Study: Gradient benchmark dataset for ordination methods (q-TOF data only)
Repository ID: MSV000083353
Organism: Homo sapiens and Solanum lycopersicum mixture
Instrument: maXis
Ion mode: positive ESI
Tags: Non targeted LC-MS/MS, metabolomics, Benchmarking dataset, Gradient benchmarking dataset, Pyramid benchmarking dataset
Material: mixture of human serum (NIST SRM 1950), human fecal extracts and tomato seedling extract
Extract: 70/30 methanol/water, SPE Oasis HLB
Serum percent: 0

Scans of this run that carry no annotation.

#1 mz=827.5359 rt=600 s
>10% | 331.1869, 519.2939, 520.3001, 549.2588
<10% | 315.2301, 357.2788, 521.3001, 550.2689, 566.5472, 571.4695

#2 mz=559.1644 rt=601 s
>10% | 132.0939, 167.0544, 189.1693, 223.0640, 225.0468, 226.0654, 285.0208, 287.0120, 300.0568, 301.0590

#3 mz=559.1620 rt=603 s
>10% | 223.0645, 225.0564, 226.0464, 227.0425, 285.0115, 287.0087, 300.0648, 301.0613, 357.0668, 358.0646

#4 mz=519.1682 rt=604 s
>10% | 149.0442, 167.0550, 225.0416, 281.0491, 299.0615, 300.0592, 301.0592, 344.9768
<10% | 168.0537, 326.9690

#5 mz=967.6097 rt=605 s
>10% | 147.1210, 313.2906, 549.2734, 659.3647, 711.2772, 711.3204, 827.4969, 828.4849

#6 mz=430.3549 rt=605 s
>10% | 120.0800, 166.0842, 167.0876
<10% | 85.1022, 107.0828, 109.1005, 121.0849, 133.1017, 149.0561, 217.1574

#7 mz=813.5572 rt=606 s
>10% | 184.0738, 185.0761, 519.2883, 535.2912
<10% | 104.1095, 175.1521, 184.0307, 357.2794, 426.0023, 520.3085

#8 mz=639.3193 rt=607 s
>10% | 465.2244, 480.2519, 565.2443, 566.2477, 580.2710, 607.2590
<10% | 481.2537, 521.2534, 567.2595, 581.2715

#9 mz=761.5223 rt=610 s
>10% | 135.1167, 145.1005, 149.0969, 184.0728, 185.0766, 201.1647, 229.1615, 335.2568, 581.4269, 582.4146

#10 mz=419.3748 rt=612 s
>10% | 137.0602, 138.0633, 163.0768, 177.0921, 178.0932, 191.1074
<10% | 136.0526, 149.0972, 255.2120, 400.3317

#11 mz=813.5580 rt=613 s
>10% | 184.0733, 185.0778, 519.2957, 520.2935, 535.2883, 536.3023
<10% | 203.0567, 521.3041, 810.6021, 811.4907

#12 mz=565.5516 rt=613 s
>10% | 95.0846, 109.1004, 121.1013, 135.1169, 139.1127, 149.1315, 153.1270, 163.1477, 247.2414, 265.2538

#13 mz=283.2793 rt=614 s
>10% | 93.0681, 95.0826, 97.1002, 102.0887, 107.0851, 109.1021, 121.1009, 135.1168, 149.1324, 177.1671

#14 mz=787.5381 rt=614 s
>10% | 184.0744, 317.2092, 491.2545, 493.2745, 494.2769, 509.2762, 519.2897, 535.2887, 784.4677, 785.4718

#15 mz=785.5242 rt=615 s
>10% | 184.0734, 381.2928, 491.2615, 492.2608, 493.2804, 505.2368, 509.2742, 519.2931, 535.2897, 783.4663

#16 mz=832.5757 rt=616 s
>10% | 184.0732, 333.2052, 337.2679, 427.1528, 519.2740, 520.2881, 521.3032, 573.4809, 829.5034, 830.5200

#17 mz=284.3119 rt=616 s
>10% | 93.0691, 97.0646, 102.0876, 107.0845, 109.1026, 111.0804, 121.1007, 135.1127, 149.1317, 228.8923

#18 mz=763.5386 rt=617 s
>10% | 147.1190, 173.1280, 184.0718, 277.2159, 307.2264, 308.2309, 335.2606, 351.2553, 583.4310, 584.4385

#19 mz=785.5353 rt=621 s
>10% | 184.0737, 185.0756, 291.1938, 491.2623, 492.2694, 507.2615
<10% | 313.2694, 535.2986, 603.4638, 783.4697

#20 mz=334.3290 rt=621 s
>10% | 95.0847, 98.0574, 107.0869, 109.1003, 117.0733, 121.0995, 126.0901, 154.1238, 166.1235, 278.2465

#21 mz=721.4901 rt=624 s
>10% | 155.0107, 184.0713, 247.1375, 313.2719, 465.2056, 466.2033, 497.3064, 498.3105, 499.3048, 719.4758

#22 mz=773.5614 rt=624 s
>10% | 161.1327, 184.0740, 241.1961, 259.2056, 261.2200, 333.2431, 335.2578, 336.2614, 611.4670, 612.4651

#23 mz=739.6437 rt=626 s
>10% | 306.2768, 381.2981, 382.3008
<10% | 337.2729, 383.3072

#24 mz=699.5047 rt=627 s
>10% | 147.1167, 171.1154, 184.0755, 207.1382, 281.1761, 313.2741, 314.2789, 519.4042, 520.4075, 622.0320

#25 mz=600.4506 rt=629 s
>10% | 165.0910, 181.1222, 203.1419, 221.1533, 247.1705, 287.2021, 299.2034, 325.2155, 340.2403, 440.2917

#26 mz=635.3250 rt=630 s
>10% | 547.2631, 575.2665, 576.2643, 577.2711, 607.2925, 608.2892
<10% | 165.0910, 487.2166, 548.2809, 603.2520

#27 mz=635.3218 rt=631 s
>10% | 547.2742, 575.2643, 576.2689, 577.2768, 607.2878
<10% | 475.2081, 487.2163, 488.2195, 548.2695, 608.2943

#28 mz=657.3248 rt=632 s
>10% | 511.2682, 537.2477, 538.2505, 553.2775, 581.2758, 597.2667, 598.2791, 613.3024, 614.3011, 625.2696

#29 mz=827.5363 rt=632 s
>10% | 331.1885, 519.2917, 520.3036, 549.2661, 550.2650, 729.4236, 730.4229, 809.4745, 810.4709, 825.4712

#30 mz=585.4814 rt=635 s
>10% | 109.1005, 119.0839, 133.1010, 135.1174, 145.1008, 147.1171, 159.1164, 161.1316, 173.1307, 187.1470

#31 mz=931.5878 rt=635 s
>10% | 653.3164, 654.3187, 681.3448, 682.3500, 769.4814
<10% | 491.2663, 519.2855, 653.2348, 655.3153, 770.4817

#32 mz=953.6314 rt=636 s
>10% | 325.0015, 333.2389, 337.2755, 590.4675, 659.3660, 697.3457, 951.5582

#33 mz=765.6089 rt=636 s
>10% | 309.2574, 337.2515, 355.2640, 356.2665, 357.2781, 358.2820, 373.2747, 729.5408
<10% | 245.1530, 730.5480

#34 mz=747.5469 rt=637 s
>10% | 107.0854, 133.1026, 149.1330, 173.1331, 215.1773, 307.2274, 308.2288, 335.2570, 357.2787, 358.2825

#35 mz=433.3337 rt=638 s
>10% | 122.0706, 125.0963, 137.0971, 150.0660, 151.0766, 151.1118, 152.0810, 175.0737, 191.1053, 414.3470

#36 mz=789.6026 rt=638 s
>10% | 173.0441, 184.0706, 395.2477, 787.5430
<10% | 161.1357, 174.0502, 177.1334, 396.2534, 415.2896, 786.4964

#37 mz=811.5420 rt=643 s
>10% | 184.0736
<10% | 185.0763

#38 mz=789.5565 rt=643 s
>10% | 184.0709, 219.1749, 220.1806, 275.2001, 335.2582, 336.2613, 349.2364, 609.4543, 610.4563, 787.1366

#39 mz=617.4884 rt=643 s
>10% | 181.1248, 182.1253, 195.1154, 221.1362, 331.9586, 393.9766, 415.9825, 477.9923, 540.0042, 558.0167

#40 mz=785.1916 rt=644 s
>10% | 184.0742, 219.1759, 275.1989, 335.2578, 349.2386, 524.5100, 609.4564
<10% | 133.0999, 147.1169, 185.0801

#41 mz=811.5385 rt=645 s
>10% | 184.0737, 519.2945, 533.2744
<10% | 185.0778, 315.1918, 520.3032, 534.2802

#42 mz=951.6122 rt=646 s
>10% | 191.1403, 631.0797, 659.3602, 695.3279, 811.4949, 812.5161, 813.5123

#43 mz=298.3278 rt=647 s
>10% | 102.0694, 102.0904, 116.1012, 233.8992

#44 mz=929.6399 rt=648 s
>10% | 133.0984, 219.1789, 275.2007, 276.2036, 313.2724, 349.2389, 350.2431, 587.4662, 588.4711, 589.4820

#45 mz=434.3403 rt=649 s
>10% | 145.1022, 151.0759, 191.1062, 195.1149, 209.1336
<10% | 91.0526, 131.0860, 150.0676, 157.0998, 169.0998

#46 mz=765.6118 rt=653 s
>10% | 184.0750, 275.1992, 309.2498, 335.2604, 355.2623, 356.2715, 357.2772, 373.2736, 374.2776, 391.2893

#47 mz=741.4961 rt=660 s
>10% | 184.0722, 249.1507, 277.1811, 306.2750, 307.2289, 491.2632, 492.2671, 571.4762, 629.4399, 630.4435

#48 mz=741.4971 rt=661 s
>10% | 184.0735, 306.2817, 307.2291, 491.2623, 492.2655, 629.4435, 630.4409
<10% | 97.0310, 308.2260, 335.2312

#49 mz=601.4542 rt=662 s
>10% | 133.0997, 157.1015, 165.0910, 181.1229, 203.1435, 221.1547, 222.1592, 234.1592, 287.1990, 340.2396

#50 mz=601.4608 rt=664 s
>10% | 105.0692, 133.1014, 145.1007, 147.0790, 157.1009, 159.1172, 165.0915, 181.1225, 203.1409, 221.1543

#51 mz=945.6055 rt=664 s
>10% | 109.0992, 667.3242, 681.3463, 682.3530

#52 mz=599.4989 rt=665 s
>10% | 119.0852, 145.1014, 157.0992, 159.1169, 160.0880, 165.0924, 203.1442, 221.1540, 299.2001, 440.2952

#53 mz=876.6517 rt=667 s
>10% | 250.2566, 262.2543, 263.2614, 272.2556, 280.2646, 516.4749, 517.4780, 534.4868, 535.4875, 696.5308

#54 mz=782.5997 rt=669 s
>10% | 126.0216, 161.1339, 184.0739, 185.0778, 229.1601, 313.2750, 339.2673, 464.2849, 465.2852, 466.2740

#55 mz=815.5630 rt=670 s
>10% | 184.0728
<10% | 185.0826, 521.3040, 535.2868, 813.5153

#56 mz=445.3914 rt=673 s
>10% | 164.0833, 165.0918, 166.0952, 177.0883, 191.1087, 205.1223, 428.3636
<10% | 149.0953, 203.1071, 429.3692

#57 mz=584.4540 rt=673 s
>10% | 119.0862, 133.1001, 145.0991, 159.1164, 171.1146, 173.1316, 197.1322, 221.1533, 352.2396, 504.3639

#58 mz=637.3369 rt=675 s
>10% | 559.2693, 560.2706, 587.2620, 619.2895, 620.2941
<10% | 459.2142, 549.2834, 561.2719, 578.2873, 588.2676

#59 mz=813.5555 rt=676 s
>10% | 184.0733, 185.0759
<10% | 519.2924, 535.2863

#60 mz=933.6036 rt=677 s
>10% | 179.1421, 277.2145, 305.9855, 313.2740, 351.2532, 589.4795, 655.3309, 681.3403, 682.2545, 682.3448
